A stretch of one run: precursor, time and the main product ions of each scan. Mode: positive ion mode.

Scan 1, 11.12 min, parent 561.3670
107.082|170  107.970|424  135.117|207  158.971|273
159.086|179  184.140|179  198.068|217  201.932|226
253.005|179  253.150|999  282.011|170  287.209|198
341.176|170  349.198|179  359.251|321  365.987|170
386.178|217  389.733|339  409.125|179  439.817|321
460.200|321  475.246|254  478.846|179  496.332|170
516.268|189  521.372|226  561.361|834

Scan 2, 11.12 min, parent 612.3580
107.967|222  108.057|244  114.089|222  116.086|211
124.941|266  133.085|433  183.039|233  187.066|278
223.033|222  229.158|211  240.181|389  253.104|200
347.967|200  385.180|222  406.220|300  417.679|244
442.298|999  443.128|222  445.139|266  496.442|200
512.269|200  525.352|300  528.380|278  549.342|200
567.228|200  568.117|255  572.518|289  584.408|200
595.377|222

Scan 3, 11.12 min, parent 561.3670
118.097|568  171.065|409  226.091|477  227.123|409
256.290|454  283.040|704  291.220|454  310.825|999
317.148|454  397.245|454  399.319|431  405.254|409
426.196|545  439.864|613  444.268|454  458.289|772
479.196|409  479.257|976  486.476|409  501.420|477
522.113|749  534.280|568  544.107|636  548.665|431

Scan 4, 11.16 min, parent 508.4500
81.069|351  93.072|403  101.063|999  111.048|316
111.084|473  117.100|386  128.072|754  128.081|403
129.075|578  137.980|316  146.079|351  167.123|333
222.122|438  223.771|368  229.119|386  236.107|438
277.137|351  310.957|368  359.214|526  385.797|386
385.812|403  400.125|543  411.212|351  420.293|631
426.386|351  426.844|824  427.255|456  427.390|351
427.410|508  437.532|351  438.221|333  462.349|473
467.205|543  468.313|684  491.170|351  491.328|421

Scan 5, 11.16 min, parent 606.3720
194.093|972  272.202|540  337.183|729  361.285|648
389.409|621  401.192|486  408.869|513  437.254|513
437.283|999  485.129|486  492.882|729  495.427|675
495.501|837  530.209|864  551.291|486  551.498|648
565.336|486  570.232|513

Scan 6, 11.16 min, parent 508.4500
110.060|432  128.061|161  128.074|322  129.042|161
129.059|254  133.079|203  168.037|178  191.177|254
196.095|305  208.215|254  224.988|169  233.150|169
252.124|229  269.129|161  299.052|161  313.265|220
315.200|313  323.233|178  330.836|203  331.116|288
336.941|347  342.007|212  361.275|161  381.162|254
389.264|152  423.242|254  424.388|296  426.388|339
426.408|999  427.399|322  449.296|152  465.337|178
469.307|254  472.230|508  498.827|169

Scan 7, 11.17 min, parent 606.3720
131.070|808  232.148|452  243.066|500  317.879|500
326.944|476  328.967|428  345.171|428  345.840|428
377.849|452  386.179|571  387.189|428  410.252|523
470.243|594  479.115|452  506.340|714  519.269|904
521.412|452  525.102|428  539.147|428  554.352|547
561.228|428  562.356|428  563.286|785  565.247|999
570.472|452  573.457|452  589.216|428  590.304|999

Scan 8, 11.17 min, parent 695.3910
99.044|599  112.112|500  145.094|999  347.210|500
438.128|449  460.190|500  465.786|500  482.044|524
500.355|449  501.079|824  512.140|449  557.203|449
592.411|549  611.264|449  614.309|449  614.941|574
638.240|449  655.240|549  660.288|599

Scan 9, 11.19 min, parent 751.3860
252.204|47  380.972|63  384.385|68  472.165|126
535.057|115  577.152|55  634.971|47  646.294|63
651.355|66  672.532|73  751.395|999

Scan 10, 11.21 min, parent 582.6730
109.096|706  177.115|731  208.880|463  210.151|512
221.076|633  228.165|999  235.959|512  238.104|487
264.854|585  275.148|633  279.103|828  372.832|609
493.033|487  498.450|438  534.820|438  542.327|560
556.324|633  565.049|658

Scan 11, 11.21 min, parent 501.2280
127.037|122  131.025|101  154.998|117  161.019|421
173.125|112  179.053|149  180.970|106  189.169|128
197.196|101  221.106|106  290.146|117  291.242|106
291.935|96  295.174|266  328.165|112  335.038|112
337.207|96  359.143|165  373.299|176  379.157|812
379.176|999  379.800|101  420.326|165  434.166|106
437.415|106  466.279|138  483.363|133

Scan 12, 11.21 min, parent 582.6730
96.931|654  104.109|327  169.165|362  214.213|310
255.109|431  301.083|310  341.039|344  356.202|379
386.831|396  411.268|327  412.368|431  435.268|448
439.819|396  491.285|344  496.953|310  524.934|344
555.339|379  566.331|327  575.893|465  576.311|999

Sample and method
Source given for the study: cover crops
Preparation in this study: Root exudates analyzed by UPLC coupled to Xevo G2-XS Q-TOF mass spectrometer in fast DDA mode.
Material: root exudate
Study: CoverCrop RootExudates LCMS/MS DDA
